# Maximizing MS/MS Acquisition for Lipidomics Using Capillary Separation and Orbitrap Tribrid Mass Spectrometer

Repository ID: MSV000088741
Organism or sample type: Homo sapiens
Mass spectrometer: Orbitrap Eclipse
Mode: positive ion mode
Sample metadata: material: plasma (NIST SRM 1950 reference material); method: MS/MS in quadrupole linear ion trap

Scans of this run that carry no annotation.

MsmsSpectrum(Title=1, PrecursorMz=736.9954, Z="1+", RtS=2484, peak_list=[(718.8160, 53), (659.5081, 26), (658.8890, 87), (619.6771, 33), (552.9080, 67), (537.7650, 15), (527.9431, 18), (526.1840, 21), (517.6691, 19), (513.7410, 23), (510.9060, 100), (495.9350, 20), (488.4250, 20), (469.0740, 23), (468.7280, 75), (466.0530, 17), (441.8360, 28), (441.0540, 27), (426.9160, 29), (425.8960, 18), (423.7180, 17), (414.8970, 23), (400.8090, 46), (399.9410, 16), (385.0641, 23), (369.1220, 19), (185.0090, 24), (184.0801, 45)])

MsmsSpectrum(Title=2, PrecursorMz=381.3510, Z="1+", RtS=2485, peak_list=[(363.3611, 13), (353.8600, 19), (265.1451, 37), (213.1310, 25), (189.0731, 12), (187.1520, 12), (177.1441, 14), (173.0791, 12), (161.1350, 27), (149.1760, 29), (146.9870, 25), (135.1140, 55), (121.0400, 37), (117.0361, 12), (111.0640, 19), (109.0940, 69), (107.1260, 20), (102.0250, 15), (97.0791, 52), (95.0960, 100), (85.0760, 23), (83.0650, 81), (80.9390, 78), (71.0431, 25), (69.0201, 89), (66.9450, 32), (56.9980, 43), (54.9170, 30)])

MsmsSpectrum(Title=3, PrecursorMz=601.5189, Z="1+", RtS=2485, peak_list=[(539.9240, 10), (470.8190, 8), (455.9261, 9), (400.8940, 8), (267.2580, 11), (265.3271, 45), (263.1110, 17), (245.1450, 9), (175.1400, 14), (165.1571, 9), (151.0990, 11), (148.9441, 16), (147.1761, 10), (137.0910, 10), (135.1000, 34), (125.1190, 10), (123.0510, 53), (121.0170, 48), (111.1120, 38), (107.0670, 17), (99.0180, 8), (97.0630, 49), (95.1120, 100), (85.0590, 23), (81.0130, 65), (79.0400, 10), (71.0040, 14), (67.0380, 49)])

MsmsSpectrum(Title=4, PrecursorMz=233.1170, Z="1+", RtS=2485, peak_list=[(215.0330, 14), (205.1090, 23), (191.1740, 16), (187.2320, 10), (177.9830, 12), (177.1221, 48), (172.9901, 9), (163.1090, 45), (161.0751, 9), (158.9531, 17), (149.0860, 86), (145.0810, 20), (135.0710, 51), (123.0971, 19), (121.1060, 99), (109.1050, 49), (107.1080, 100), (97.0310, 12), (95.0530, 76), (93.0870, 57), (83.0330, 23), (81.0780, 58), (79.0660, 32), (69.0020, 44), (67.0181, 19), (58.9110, 18), (56.9790, 80), (54.9810, 22)])

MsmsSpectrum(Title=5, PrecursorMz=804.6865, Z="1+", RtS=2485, peak_list=[(746.1020, 6), (745.7440, 12), (745.4390, 22), (621.9731, 7), (621.5031, 87), (599.5180, 10), (551.3330, 7), (313.3631, 6), (266.2690, 4), (186.0140, 8), (185.0851, 11), (184.0450, 100), (146.9550, 21), (132.0580, 17), (90.0260, 12), (86.0840, 16)])

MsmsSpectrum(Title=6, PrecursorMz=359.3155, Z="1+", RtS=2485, peak_list=[(341.3430, 15), (270.0890, 20), (226.2250, 5), (177.0180, 9), (163.2111, 5), (120.9800, 4), (111.1150, 5), (100.0420, 39), (99.1020, 100), (95.0360, 8), (81.0480, 11), (72.9150, 7), (70.9850, 5), (69.0330, 5), (56.9961, 17), (54.9780, 7)])

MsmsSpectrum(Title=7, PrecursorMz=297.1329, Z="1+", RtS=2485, peak_list=[(283.0041, 22), (280.9401, 15), (279.1120, 4), (265.0380, 5), (251.1831, 5), (237.1270, 7), (230.9450, 4), (229.0070, 11), (227.0930, 100), (226.1140, 14), (225.0721, 31), (199.0450, 8), (149.0710, 10), (139.0351, 7), (121.0480, 9), (109.0560, 8), (107.0781, 4), (94.9841, 10), (91.0510, 33), (84.9821, 7), (82.9771, 19), (81.0981, 18), (75.0840, 10), (73.0370, 27), (71.0520, 12), (69.0331, 18), (56.8980, 31), (54.9080, 26)])

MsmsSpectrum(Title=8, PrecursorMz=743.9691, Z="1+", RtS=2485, peak_list=[(685.1680, 8), (621.9061, 41), (621.3431, 13), (603.6520, 15), (540.3030, 10), (539.8911, 93), (538.9020, 15), (526.6580, 8), (512.8381, 38), (511.7440, 10), (497.9390, 56), (484.8570, 8), (470.9610, 17), (469.5150, 10), (455.8271, 22), (455.4390, 8), (454.8750, 12), (441.6670, 8), (428.6650, 13), (428.0070, 30), (414.0600, 10), (413.0240, 8), (412.6501, 17), (384.9720, 10), (355.9351, 11), (354.9181, 10), (184.0130, 100), (150.8510, 8)])

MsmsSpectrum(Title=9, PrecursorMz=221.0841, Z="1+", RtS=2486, peak_list=[(208.9391, 9), (149.0160, 100), (121.0960, 5), (93.0630, 10), (91.0591, 18), (75.0400, 7), (73.0281, 18), (57.0280, 5), (44.9020, 5)])

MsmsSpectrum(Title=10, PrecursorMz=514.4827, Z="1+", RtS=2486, peak_list=[(469.0960, 4), (443.0910, 4), (431.0031, 4), (430.4970, 10), (426.9060, 7), (426.4391, 7), (399.7860, 13), (398.8650, 9), (384.6830, 47), (370.7791, 5), (356.8340, 35), (88.0471, 100), (70.9920, 4)])

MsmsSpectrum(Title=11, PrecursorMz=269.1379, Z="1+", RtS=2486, peak_list=[(252.2451, 8), (228.0481, 8), (224.2760, 8), (214.0070, 9), (210.0291, 8), (200.1380, 11), (195.9970, 8), (172.0451, 9), (171.0490, 7), (164.9081, 8), (158.0920, 55), (143.0911, 8), (140.9471, 8), (135.1360, 12), (124.9970, 11), (110.9731, 11), (100.0910, 41), (99.0240, 100), (95.0670, 14), (88.0710, 21), (83.0181, 11), (80.8990, 8), (71.1020, 33), (68.9671, 17), (59.0060, 11), (57.9880, 12), (56.9980, 69), (54.9431, 43)])

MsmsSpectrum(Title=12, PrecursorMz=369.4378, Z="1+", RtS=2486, peak_list=[(313.3340, 21), (299.2460, 19), (287.3030, 69), (273.3170, 57), (261.3181, 25), (259.2810, 98), (257.2820, 65), (243.2881, 100)])

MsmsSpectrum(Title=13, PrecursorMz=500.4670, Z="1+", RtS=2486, peak_list=[(402.3880, 6), (358.9590, 5), (203.0400, 7), (74.0651, 100)])

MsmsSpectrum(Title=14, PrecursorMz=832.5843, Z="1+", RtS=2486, peak_list=[(775.0310, 7), (774.5520, 45), (650.5250, 65), (649.6330, 15), (628.5720, 5), (551.9590, 7), (373.3810, 7), (355.9360, 13), (354.9980, 10), (311.1650, 9), (310.8221, 7), (299.1121, 16), (295.3331, 4), (285.0060, 7), (266.2030, 4), (240.1221, 6), (221.0461, 5), (185.0510, 14), (184.0161, 100), (149.0741, 5), (146.9000, 11), (123.0600, 4), (109.1170, 4), (86.0810, 8)])

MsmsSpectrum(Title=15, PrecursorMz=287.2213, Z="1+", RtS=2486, peak_list=[(231.2220, 18), (217.2310, 11), (203.1310, 21), (191.1680, 12), (189.2000, 35), (177.1760, 14), (175.1370, 95), (161.0450, 79), (149.1021, 24), (147.1500, 82), (135.1730, 100), (133.1281, 65), (123.0840, 30), (121.1600, 47), (119.0640, 40), (111.0360, 27), (109.0971, 70), (105.1180, 42), (99.0780, 50), (97.0550, 23), (95.0660, 100), (81.0020, 67), (79.0280, 11), (71.0120, 19), (69.0691, 53), (67.0210, 16), (56.9941, 41), (54.9290, 24)])

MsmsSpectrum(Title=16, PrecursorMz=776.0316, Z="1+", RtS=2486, peak_list=[(719.0060, 83), (718.0300, 21), (608.8840, 17), (594.9990, 26), (582.0390, 24), (567.9280, 16), (566.7861, 15), (555.9000, 32), (545.7950, 67), (540.6750, 15), (529.8610, 21), (524.7520, 24), (517.8791, 48), (517.1160, 17), (514.0060, 100), (513.0790, 28), (507.1501, 15), (497.4990, 15), (486.7790, 33), (471.9180, 38), (457.3950, 15), (444.7300, 18), (443.8640, 16), (429.7440, 29), (428.8300, 16), (387.6501, 22), (386.7220, 25), (385.9830, 16)])

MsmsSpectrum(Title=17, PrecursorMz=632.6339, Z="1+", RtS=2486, peak_list=[(614.6241, 43), (550.9940, 89), (523.8410, 26), (509.0060, 98), (483.1221, 13), (481.9110, 34), (467.0440, 39), (466.7250, 42), (439.7550, 37), (438.9610, 22), (425.1641, 28), (424.8390, 45), (422.7901, 20), (398.6980, 39), (398.0400, 36), (396.8210, 16), (384.1740, 15), (383.7420, 15), (383.1581, 25), (382.6771, 59), (368.4131, 16), (354.9380, 14), (282.2710, 77), (265.1960, 24), (252.2960, 100), (95.1070, 26), (81.0150, 13), (68.9700, 14)])

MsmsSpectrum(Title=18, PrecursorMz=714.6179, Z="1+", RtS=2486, peak_list=[(605.1050, 31), (590.6940, 12), (577.8980, 38), (563.7590, 19), (562.9340, 10), (541.8611, 24), (522.6810, 10), (520.8311, 8), (514.8140, 15), (513.9481, 27), (509.9431, 68), (483.2010, 11), (482.6980, 22), (467.8481, 60), (441.2970, 19), (440.8140, 18), (439.7730, 8), (426.7381, 10), (426.0980, 15), (425.7210, 37), (398.7271, 21), (383.7480, 66), (382.7570, 12), (369.4110, 100), (203.1951, 8), (161.0470, 15), (147.0941, 9), (135.0960, 8)])

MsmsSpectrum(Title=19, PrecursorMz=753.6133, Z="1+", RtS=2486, peak_list=[(570.6260, 14), (185.9800, 8), (184.9491, 25), (184.0641, 100), (86.0711, 4)])

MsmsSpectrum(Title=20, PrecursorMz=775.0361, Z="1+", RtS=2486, peak_list=[(715.0180, 27), (605.0101, 15), (590.8130, 7), (577.9470, 24), (551.9610, 9), (541.9061, 22), (540.9901, 5), (536.9081, 4), (525.9510, 7), (524.9220, 6), (513.8521, 22), (509.9220, 37), (508.9321, 6), (494.8300, 4), (482.8630, 15), (471.9150, 5), (467.9130, 23), (466.7670, 6), (440.8600, 9), (440.4920, 4), (426.0020, 11), (424.7430, 8), (398.7800, 9), (383.8130, 21), (315.3271, 35), (314.3070, 18), (184.0190, 5), (102.0981, 100)])

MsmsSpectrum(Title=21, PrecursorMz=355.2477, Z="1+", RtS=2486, peak_list=[(285.0421, 100), (277.0500, 6), (269.0240, 20), (267.2620, 10), (249.2330, 23), (221.1151, 10), (165.1800, 6), (149.0560, 7), (147.1641, 6), (123.1250, 5), (121.0720, 5), (111.0561, 5), (109.0160, 6), (91.0810, 78), (85.0370, 4), (82.9850, 5), (74.9821, 5), (73.0701, 76), (56.9670, 26)])

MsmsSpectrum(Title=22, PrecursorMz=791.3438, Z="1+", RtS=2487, peak_list=[(775.3190, 12), (668.3521, 4), (651.5150, 5), (521.5700, 9), (315.3430, 30), (314.3741, 11), (264.2300, 7), (185.1071, 5), (184.0670, 100), (120.9811, 7), (85.9580, 5)])

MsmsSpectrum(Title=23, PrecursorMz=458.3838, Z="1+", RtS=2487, peak_list=[(458.3850, 67), (416.2341, 12), (387.3620, 8), (385.2090, 10), (380.3670, 12), (366.2060, 9), (360.7320, 7), (315.1100, 18), (312.1360, 10), (308.7730, 13), (308.2621, 93), (290.2730, 13), (285.1060, 12), (203.0830, 37), (199.0261, 14), (194.1660, 8), (185.0791, 31), (181.1480, 12), (180.8310, 10), (152.9910, 16), (127.0981, 100), (121.0500, 10), (108.9850, 37), (102.0620, 16), (88.1090, 49), (83.1030, 8), (70.9710, 12), (56.9260, 8)])

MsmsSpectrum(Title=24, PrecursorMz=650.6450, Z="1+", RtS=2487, peak_list=[(633.7040, 6), (632.9760, 9), (632.5291, 28), (582.9760, 10), (555.9261, 10), (550.9941, 60), (540.8461, 5), (524.1400, 7), (523.7740, 19), (512.8071, 4), (508.9660, 25), (482.5600, 5), (482.0670, 7), (466.7411, 18), (442.8551, 5), (424.7690, 24), (411.9470, 4), (400.7260, 7), (399.0440, 11), (398.0370, 6), (397.4210, 5), (354.7151, 7), (311.2780, 6), (282.1920, 10), (264.2260, 100), (227.0730, 4), (184.0190, 17), (159.0450, 6)])

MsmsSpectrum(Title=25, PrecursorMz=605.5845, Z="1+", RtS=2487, peak_list=[(570.5760, 81), (531.4160, 4), (430.7861, 8), (430.0511, 6), (415.7320, 5), (346.3310, 100), (325.7511, 5), (299.3000, 97), (282.3061, 6), (265.3150, 22), (264.2810, 19), (254.2880, 5), (243.0711, 5), (237.0500, 5), (191.2290, 5), (149.0590, 5), (123.0720, 8), (120.8730, 4), (113.0140, 6), (109.1090, 15), (102.1120, 5), (97.0620, 26), (95.1161, 23), (85.1170, 12), (81.0921, 18), (71.0441, 19), (69.0230, 7), (67.0550, 6)])

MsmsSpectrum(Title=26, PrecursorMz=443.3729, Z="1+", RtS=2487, peak_list=[(355.0440, 15), (299.1541, 18), (298.8040, 8), (285.0361, 12), (280.9210, 9), (239.0410, 100), (221.0990, 76), (203.1570, 10), (166.8981, 24), (148.9910, 35), (91.0470, 8), (81.0990, 5), (72.8840, 12), (68.9631, 9)])

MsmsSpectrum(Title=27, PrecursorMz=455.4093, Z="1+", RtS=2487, peak_list=[(419.2220, 13), (399.8270, 9), (385.6620, 17), (372.1520, 8), (371.3110, 7), (367.0110, 9), (357.8070, 24), (357.3220, 10), (356.3130, 19), (355.3800, 10), (354.8040, 11), (353.2751, 10), (298.2591, 16), (231.1561, 100), (201.8970, 9), (184.0310, 9), (166.9240, 18), (159.0941, 15), (149.1870, 14), (123.0261, 9), (109.0531, 10), (102.0120, 8), (100.8930, 8), (97.1010, 13), (95.0730, 18), (83.0281, 13), (70.9720, 23), (56.9140, 15)])

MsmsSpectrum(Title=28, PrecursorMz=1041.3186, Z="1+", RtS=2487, peak_list=[(656.8480, 7), (614.3621, 9), (563.0150, 8), (552.9540, 100), (552.1710, 8), (551.7830, 16), (550.9750, 9), (549.7960, 9), (525.8160, 37), (518.7001, 7), (510.9301, 55), (509.8320, 10), (483.9950, 7), (474.9891, 7), (468.8900, 37), (468.4860, 7), (466.9420, 6), (442.9271, 8), (442.1301, 12), (426.8921, 59), (400.9120, 8), (400.2550, 6), (396.1431, 6), (385.0740, 8), (384.6750, 51), (356.8060, 21), (356.4300, 14), (146.8760, 12)])

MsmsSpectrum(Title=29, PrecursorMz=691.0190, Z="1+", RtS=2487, peak_list=[(550.0020, 6), (370.3611, 100), (369.4000, 68), (287.2930, 4), (257.2470, 4), (243.2660, 6), (233.2220, 4), (203.1530, 5), (189.1100, 4), (175.1210, 8), (162.1570, 5), (161.0961, 13), (149.1580, 7), (147.1290, 12), (135.0760, 11), (109.1280, 7), (95.0981, 6)])

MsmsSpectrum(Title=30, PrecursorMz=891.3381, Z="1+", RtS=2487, peak_list=[(874.7610, 21), (873.5430, 17), (796.8100, 20), (763.3150, 14), (747.6420, 20), (689.1570, 14), (655.9900, 17), (652.2440, 15), (631.6551, 20), (623.6440, 50), (611.7130, 32), (601.7941, 36), (594.1161, 17), (589.5520, 18), (563.8520, 15), (536.5650, 20), (512.7531, 18), (500.4891, 25), (484.4281, 16), (443.0020, 20), (431.0570, 24), (401.3820, 17), (379.4451, 17), (362.7990, 22), (360.8500, 22), (314.3240, 100), (146.8600, 14), (74.0031, 25)])

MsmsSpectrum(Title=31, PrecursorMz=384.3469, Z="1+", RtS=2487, peak_list=[(356.7840, 100), (338.3150, 18), (328.1501, 10), (321.3420, 19), (303.2040, 4), (226.0300, 5), (202.1451, 10), (198.1071, 6), (175.1500, 8), (135.1561, 4), (117.1380, 8), (102.1140, 11), (97.1130, 10), (95.0540, 7), (83.0571, 7), (81.0800, 9), (71.0780, 4), (57.0120, 16)])

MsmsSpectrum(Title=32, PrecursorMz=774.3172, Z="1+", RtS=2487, peak_list=[(717.5900, 10), (716.0480, 61), (605.9811, 30), (593.4950, 15), (592.5800, 14), (578.9230, 50), (552.9710, 12), (551.9390, 10), (542.9970, 56), (526.8461, 21), (514.8840, 47), (510.9350, 100), (484.8590, 20), (483.8420, 27), (468.8920, 65), (467.8760, 10), (441.7980, 20), (426.9960, 25), (425.9220, 12), (400.7260, 17), (399.7491, 15), (385.0450, 13), (356.7201, 24), (316.2580, 12), (315.3540, 18), (184.0460, 18), (146.9360, 13), (102.1240, 25)])

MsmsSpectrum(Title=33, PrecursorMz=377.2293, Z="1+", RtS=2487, peak_list=[(360.0131, 6), (336.1341, 100), (335.1190, 24), (325.3441, 5), (319.7790, 5), (292.0680, 5), (286.9810, 7), (282.2231, 7), (279.7410, 6), (274.0990, 15), (223.1181, 7), (208.8990, 5), (193.0440, 5), (184.9821, 11), (183.9880, 12), (179.1250, 10), (171.0651, 6), (135.0160, 22), (124.0461, 6), (106.9581, 7), (105.0350, 17), (97.0601, 8), (93.1111, 4), (87.9880, 11), (81.9081, 6), (71.0130, 6), (68.9320, 5), (56.9580, 8)])

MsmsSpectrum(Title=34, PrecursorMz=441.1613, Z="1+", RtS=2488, peak_list=[(381.3880, 12), (370.8900, 10), (356.9271, 8), (352.1270, 33), (181.0910, 11), (159.0660, 13), (99.0680, 100), (95.0511, 5), (56.8910, 4)])

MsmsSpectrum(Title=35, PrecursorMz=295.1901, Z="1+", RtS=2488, peak_list=[(227.0240, 18), (225.0081, 100), (91.0760, 24), (73.0070, 22), (56.9220, 12)])

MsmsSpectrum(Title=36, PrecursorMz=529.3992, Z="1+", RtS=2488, peak_list=[(511.3980, 30), (284.7431, 5), (258.0560, 7), (184.0750, 100), (104.1190, 96), (103.0390, 9), (102.1291, 40), (86.1030, 8), (85.0711, 6)])

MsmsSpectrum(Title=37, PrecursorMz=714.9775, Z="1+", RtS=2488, peak_list=[(605.0051, 68), (590.9661, 24), (577.9070, 76), (563.8860, 27), (562.9060, 13), (548.9661, 8), (541.9061, 36), (535.9340, 11), (520.8370, 10), (513.8361, 39), (509.8930, 100), (508.8520, 8), (506.8851, 8), (494.7420, 9), (482.8300, 34), (467.8200, 76), (440.7390, 31), (439.8221, 12), (425.8480, 85), (425.1590, 8), (424.7460, 22), (399.8290, 24), (398.7880, 32), (397.8160, 13), (383.7640, 89), (382.7850, 19), (370.7130, 8), (355.7770, 28)])

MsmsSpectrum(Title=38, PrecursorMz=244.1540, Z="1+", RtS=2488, peak_list=[(244.1540, 34), (226.0000, 5), (216.0460, 10), (198.1411, 5), (188.1680, 8), (162.0190, 4), (159.9060, 27), (131.8980, 5), (129.8331, 5), (111.8940, 6), (109.1270, 5), (83.0780, 100), (72.9621, 26), (55.0121, 94)])

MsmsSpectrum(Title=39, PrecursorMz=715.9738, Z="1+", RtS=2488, peak_list=[(607.9171, 47), (593.9030, 16), (581.0980, 40), (580.7620, 26), (552.9470, 16), (551.9330, 24), (544.9791, 45), (539.8481, 16), (525.8530, 22), (523.7000, 23), (516.7921, 31), (513.0800, 61), (512.7310, 54), (511.8590, 21), (485.7491, 28), (471.1960, 31), (470.7560, 30), (444.0410, 34), (428.8011, 100), (425.8730, 18), (402.7451, 20), (401.7310, 45), (398.8881, 21), (387.0381, 50), (386.6761, 59), (384.9920, 16), (370.4190, 60), (358.6771, 28)])

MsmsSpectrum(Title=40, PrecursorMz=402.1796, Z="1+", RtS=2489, peak_list=[(385.1520, 8), (314.1900, 19), (313.8810, 12), (299.9670, 51), (298.9670, 7), (296.0991, 94), (295.1650, 31), (282.1780, 9), (240.0760, 61), (239.0880, 66), (227.9910, 14), (227.0251, 14), (226.0670, 100), (225.0030, 97), (223.1081, 7), (222.0791, 53), (220.9410, 31), (185.0101, 19), (171.1040, 36), (168.0181, 8), (166.9880, 19), (156.9901, 10), (150.0080, 11), (149.0220, 27), (100.1370, 21), (99.1200, 75), (90.9520, 18), (72.9620, 13)])

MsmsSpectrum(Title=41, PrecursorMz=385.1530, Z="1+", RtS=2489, peak_list=[(369.3100, 8), (358.6680, 47), (331.0830, 8), (327.0150, 9), (316.0340, 6), (301.0161, 33), (300.1691, 10), (299.1341, 13), (298.1070, 8), (297.0250, 17), (295.1100, 8), (241.1590, 48), (239.0280, 26), (228.8641, 8), (227.0331, 100), (226.0420, 14), (225.0490, 48), (222.9940, 18), (222.1530, 8), (221.1001, 18), (169.0621, 9), (167.1741, 15), (149.1021, 34), (90.9701, 20), (74.9380, 7), (73.9751, 7), (72.9531, 16), (57.0320, 6)])

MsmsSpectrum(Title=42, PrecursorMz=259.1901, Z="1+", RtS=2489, peak_list=[(241.2540, 18), (216.9480, 24), (203.2560, 31), (189.1930, 19), (177.1930, 19), (175.0010, 44), (161.0660, 40), (159.0431, 20), (157.0030, 17), (149.0051, 23), (147.0890, 100), (135.0300, 15), (133.1370, 64), (123.0161, 53), (121.0831, 29), (119.1110, 44), (111.0530, 43), (109.1060, 24), (106.9230, 38), (105.0281, 36), (101.0070, 30), (94.9830, 54), (82.9961, 20), (81.0731, 35), (70.9520, 20), (69.0740, 29), (57.0361, 46), (55.0061, 42)])

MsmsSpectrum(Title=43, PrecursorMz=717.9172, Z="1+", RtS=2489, peak_list=[(700.7281, 15), (607.9351, 32), (594.0021, 25), (580.9221, 38), (552.7510, 16), (544.8521, 28), (538.0800, 15), (523.7260, 33), (516.8460, 18), (512.9930, 100), (509.7910, 20), (495.8170, 16), (486.0400, 23), (485.7380, 23), (483.9240, 17), (470.8441, 82), (469.8880, 19), (443.9280, 14), (429.2190, 37), (428.6780, 34), (427.8881, 39), (401.6720, 19), (400.6771, 16), (386.7031, 85), (384.7900, 23), (370.3611, 36), (184.0990, 50), (95.0470, 18)])

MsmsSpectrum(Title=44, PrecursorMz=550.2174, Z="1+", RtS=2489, peak_list=[(510.9250, 14), (468.8091, 34), (426.8070, 61), (384.7560, 100), (372.0660, 7), (356.9670, 21), (241.0181, 9), (239.9270, 4), (239.1340, 7), (227.0560, 7), (225.0720, 4), (223.0740, 5), (222.1470, 9), (221.0560, 4)])

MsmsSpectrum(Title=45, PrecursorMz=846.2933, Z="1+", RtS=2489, peak_list=[(601.4250, 22), (577.5110, 15), (576.1150, 14), (575.5521, 45), (573.6990, 40), (573.3331, 62), (551.3690, 47), (549.9230, 15), (549.4860, 100), (547.4610, 62), (523.5640, 19), (368.8910, 15), (313.2050, 20), (299.0880, 45), (294.9510, 15), (289.3340, 13), (243.1470, 14), (239.0790, 89), (225.0380, 51), (221.1171, 44), (167.0090, 22), (149.0391, 30), (147.1500, 15), (120.9250, 21), (111.0880, 17), (95.0951, 25), (81.0380, 18), (79.0450, 16)])

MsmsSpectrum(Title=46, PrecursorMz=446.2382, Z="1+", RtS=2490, peak_list=[(359.9710, 48), (359.0270, 12), (357.1140, 4), (342.0560, 7), (325.8640, 6), (269.1700, 4), (225.0060, 6), (205.0780, 4), (204.1711, 13), (203.1690, 10), (167.0810, 9), (149.0710, 7), (99.0581, 100), (92.1180, 4), (91.0910, 18), (73.0560, 6)])

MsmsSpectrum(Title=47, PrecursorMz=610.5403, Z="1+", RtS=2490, peak_list=[(592.6650, 8), (575.6010, 15), (574.5900, 4), (557.4000, 5), (419.1680, 8), (372.9300, 4), (365.8521, 4), (355.1170, 100), (344.8050, 5), (339.1910, 13), (337.4091, 5), (312.3300, 8), (311.0220, 8), (299.0710, 20), (284.9740, 21), (265.1790, 6), (239.2441, 12), (184.1320, 5), (149.0440, 10), (91.0020, 7), (72.9480, 10)])

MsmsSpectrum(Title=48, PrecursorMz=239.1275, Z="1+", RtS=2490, peak_list=[(221.0480, 100), (210.9851, 10), (193.0130, 9), (183.0110, 11), (179.0101, 8), (174.9561, 8), (165.0870, 16), (161.1290, 7), (155.1780, 8), (137.0490, 11), (133.0590, 19), (125.0510, 7), (123.0741, 21), (119.1150, 8), (109.0190, 11), (104.9731, 33), (99.0920, 9), (97.0350, 14), (95.1121, 22), (93.1031, 7), (91.0230, 90), (89.0451, 42), (83.0971, 12), (72.9760, 30), (70.9360, 11), (67.0230, 9), (58.9640, 12), (56.9401, 34)])

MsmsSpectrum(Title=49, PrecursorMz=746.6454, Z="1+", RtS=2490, peak_list=[(746.6400, 13), (185.0470, 4), (184.0571, 100), (86.0950, 5), (74.0530, 100)])

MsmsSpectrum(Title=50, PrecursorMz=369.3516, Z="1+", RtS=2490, peak_list=[(357.7300, 23), (355.0280, 14), (301.0691, 12), (298.9880, 7), (285.0121, 43), (268.9630, 8), (169.0150, 4), (167.0511, 8), (162.0730, 7), (151.0350, 5), (150.0320, 6), (148.9870, 15), (148.0621, 8), (147.0060, 46), (136.0681, 5), (135.1010, 5), (129.0741, 100), (111.0790, 81), (101.0971, 41), (95.0270, 5), (91.0611, 25), (83.0400, 6), (81.1090, 5), (73.0031, 30), (71.0471, 22), (56.9571, 18), (54.9790, 4)])

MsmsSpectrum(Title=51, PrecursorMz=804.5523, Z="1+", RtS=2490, peak_list=[(745.5010, 34), (621.5330, 100), (599.5071, 10), (495.2480, 4), (313.2000, 5), (184.0370, 21), (146.9421, 16), (132.0620, 6), (86.0861, 14)])
